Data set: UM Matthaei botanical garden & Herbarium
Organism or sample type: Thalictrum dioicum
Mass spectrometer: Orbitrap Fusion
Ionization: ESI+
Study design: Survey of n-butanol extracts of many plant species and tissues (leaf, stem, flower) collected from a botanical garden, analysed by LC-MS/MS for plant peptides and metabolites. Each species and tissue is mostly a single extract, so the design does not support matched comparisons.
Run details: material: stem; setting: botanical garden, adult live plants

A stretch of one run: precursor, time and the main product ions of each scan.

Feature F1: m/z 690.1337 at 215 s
62.0411 4; 82.9128 5; 334.7104 8; 354.7625 6; 397.0229 31; 403.0356 8; 409.0247 12; 415.0326 29; 427.0344 66; 439.0320 29; 445.0442 100; 457.0442 92; 463.0534 8; 469.0458 43; 475.0535 23; 487.0534 53; 499.0526 15; 517.0650 12; 529.0663 86; 547.0746 91; 559.0767 64; 577.0938 8; 589.0897 9; 611.3699 7

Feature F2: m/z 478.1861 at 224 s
58.0064 3; 58.0659 29; 62.0565 4; 116.9806 4; 136.0740 4; 137.0231 38; 180.2294 4; 334.6711 9; 334.7128 15; 334.7683 5; 401.1020 8; 433.1284 66; 478.1863 100

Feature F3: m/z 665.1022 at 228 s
51.9798 4; 82.8674 5; 167.0816 5; 289.3155 5; 306.7953 5; 379.0127 13; 397.0216 51; 415.0321 45; 420.0355 6; 427.0324 27; 439.0330 61; 445.0458 29; 457.0437 73; 458.9734 5; 469.0434 14; 475.0536 21; 487.0546 18; 499.0553 22; 517.0640 33; 519.0827 15; 529.0662 15; 547.0739 13; 559.0766 100; 577.0864 16

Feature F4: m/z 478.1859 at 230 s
58.0659 26; 137.0233 35; 297.1115 3; 401.1009 9; 418.1047 4; 433.1282 60; 435.1465 4; 478.1858 100

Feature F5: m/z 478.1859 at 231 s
58.0659 31; 137.0233 33; 297.1115 4; 401.1010 11; 418.1044 3; 433.1276 72; 435.1443 3; 478.1857 100

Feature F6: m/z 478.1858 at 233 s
58.0659 30; 137.0232 37; 297.1119 4; 401.1016 9; 418.1050 4; 433.1278 73; 435.1443 3; 478.1857 100

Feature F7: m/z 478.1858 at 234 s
58.0659 28; 137.0233 33; 177.0544 3; 265.0848 3; 266.0896 5; 297.1112 7; 298.1150 12; 401.1015 11; 418.1033 3; 433.1277 73; 435.1437 5; 478.1858 100

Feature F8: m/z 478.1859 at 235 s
58.0659 29; 137.0233 31; 177.0547 5; 266.0887 2; 297.1111 6; 298.1147 4; 401.1015 10; 418.1040 3; 433.1279 69; 435.1407 3; 478.1857 100

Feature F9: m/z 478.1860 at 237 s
58.0658 27; 137.0233 38; 334.6905 5; 401.1017 8; 418.1030 3; 433.1277 71; 435.1438 3; 478.1857 100

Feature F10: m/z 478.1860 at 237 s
58.0659 29; 137.0232 32; 297.1114 5; 334.7064 3; 401.1011 9; 418.1031 3; 433.1276 69; 435.1420 3; 478.1855 100

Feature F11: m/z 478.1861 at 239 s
58.0659 26; 137.0233 32; 297.1123 4; 401.1015 10; 418.1062 4; 433.1277 63; 435.1447 4; 478.1856 100

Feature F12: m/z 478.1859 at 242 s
58.0659 24; 137.0233 31; 297.1118 3; 401.1015 10; 418.1049 4; 433.1277 64; 435.1433 5; 478.1857 100

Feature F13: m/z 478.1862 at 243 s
58.0659 26; 137.0233 32; 297.1122 3; 401.1015 11; 418.1034 3; 433.1278 63; 435.1440 3; 478.1857 100

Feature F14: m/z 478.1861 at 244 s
58.0659 27; 137.0233 35; 297.1121 3; 401.1019 9; 418.1030 3; 433.1280 61; 435.1446 4; 478.1858 100

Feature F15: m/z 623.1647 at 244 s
98.9760 6; 146.0728 10; 158.9964 29; 161.0959 24; 177.0070 19; 189.0913 25; 219.0173 13; 237.0276 9; 251.0223 13; 269.0335 19; 277.0385 36; 295.0494 19; 305.0692 45; 311.0430 13; 323.0792 45; 334.6992 7; 365.0906 11; 367.0851 21; 385.0955 37; 397.0969 17; 415.1059 34; 427.1064 22; 433.1176 19; 445.1151 9; 457.1189 16; 487.1268 6; 577.1584 100; 595.1677 20

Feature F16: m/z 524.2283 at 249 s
58.0659 20; 281.0807 3; 295.0949 5; 296.0708 4; 296.1040 73; 334.6558 6; 415.1186 10; 432.1219 9; 447.1428 6; 479.1717 12; 492.2013 3; 524.2277 100

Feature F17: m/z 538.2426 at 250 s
58.0659 74; 128.8617 5; 137.0597 100; 142.0790 5; 161.0593 19; 175.0754 30; 187.0756 12; 205.0855 9; 265.0854 10; 279.1018 16; 296.1032 12; 297.1125 21; 309.1138 7; 311.1275 45; 323.1295 14; 334.6914 10; 334.7251 10; 341.1334 9; 342.1699 17; 422.3167 6; 538.2457 68

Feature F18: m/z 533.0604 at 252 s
137.0596 4; 167.0703 3; 361.0221 6; 385.0237 5; 403.0331 25; 415.0326 3; 421.0444 7; 427.0339 5; 433.0437 10; 445.0453 7; 451.0560 3; 487.0547 65; 505.0649 100; 523.0745 5; 528.0789 6; 533.0618 7

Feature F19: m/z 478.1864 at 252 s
58.0659 28; 137.0233 34; 297.1133 4; 401.1013 9; 418.1028 3; 433.1279 67; 435.1445 3; 478.1858 100

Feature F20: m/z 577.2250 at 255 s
245.0044 7; 353.0640 11; 415.1730 20; 577.2304 100

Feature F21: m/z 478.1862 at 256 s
58.0659 46; 80.9641 2; 113.8502 2; 137.0235 15; 147.9597 2; 152.8720 2; 201.8886 2; 245.2668 2; 296.1041 15; 368.8270 2; 401.1016 11; 415.1175 6; 418.1048 6; 433.1281 43; 435.1441 5; 478.1856 100

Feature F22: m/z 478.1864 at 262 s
58.0659 45; 82.9106 1; 137.0230 4; 226.2309 2; 265.0862 3; 267.1009 5; 296.1041 20; 296.9221 1; 297.1121 21; 299.1270 2; 305.9539 2; 334.6956 4; 334.7370 5; 342.1688 11; 401.1013 6; 418.1060 3; 433.1276 18; 435.1439 5; 436.8071 1; 438.1859 2; 478.1856 100

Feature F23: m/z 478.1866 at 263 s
58.0659 39; 137.0230 6; 154.1105 2; 169.9355 2; 181.8630 2; 258.8926 1; 269.3233 2; 296.1038 27; 297.1124 4; 318.0659 2; 342.1696 3; 358.1999 2; 401.1007 6; 418.1051 3; 433.1277 25; 435.1418 5; 452.2647 2; 458.7358 2; 471.5336 2; 478.1857 100

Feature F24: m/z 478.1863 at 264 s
58.0659 49; 66.9695 1; 85.0338 2; 137.0226 2; 152.1886 2; 265.0847 2; 281.0811 3; 296.1042 37; 334.7175 4; 334.7527 4; 369.0679 2; 401.1017 11; 418.1038 5; 433.1282 25; 435.1432 4; 478.1859 100

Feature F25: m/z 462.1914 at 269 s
58.0659 26; 64.9004 3; 121.0285 19; 136.0374 3; 166.8068 3; 176.8672 3; 233.0920 3; 251.1063 11; 279.1007 26; 307.0952 3; 385.1063 14; 393.7822 3; 402.1119 13; 417.0754 4; 417.1330 81; 462.1908 100

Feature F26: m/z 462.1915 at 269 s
56.9100 4; 58.0659 30; 60.0256 4; 159.8230 4; 193.8787 4; 251.1062 15; 279.1011 54; 292.0724 7; 334.7047 13; 334.7462 15; 385.1073 17; 402.1115 17; 417.1330 83; 462.1914 100

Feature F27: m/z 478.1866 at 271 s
58.0659 49; 281.0804 2; 296.1041 40; 401.1012 9; 418.1052 5; 433.1277 20; 435.1440 4; 478.1856 100

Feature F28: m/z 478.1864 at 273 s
58.0659 48; 137.0232 3; 281.0782 2; 296.1042 35; 306.3668 2; 401.0999 9; 418.1055 5; 433.1283 22; 435.1455 6; 478.1858 100

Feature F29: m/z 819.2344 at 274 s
210.0882 7; 519.1265 23; 531.1287 32; 549.1395 100; 561.1399 45; 573.1370 34; 579.1501 60; 585.1394 16; 603.1495 97; 615.1511 32; 627.1469 26; 633.1606 57; 639.1580 11; 645.1592 47; 651.1706 45; 663.1682 51; 669.1656 9; 681.1816 91; 687.1669 10; 699.1863 17; 705.1823 39; 723.1911 13; 729.1799 10; 735.1882 21; 747.1990 27; 765.2013 29; 783.2114 16; 801.2194 8

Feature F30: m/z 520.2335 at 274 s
58.0659 47; 84.8728 3; 113.1419 4; 137.0595 5; 177.0552 6; 202.9424 4; 277.0845 8; 279.1003 4; 291.1009 8; 293.1165 15; 295.0963 16; 296.1044 13; 356.1718 4; 397.1427 7; 445.1628 6; 457.1697 5; 475.1776 6; 520.2359 100
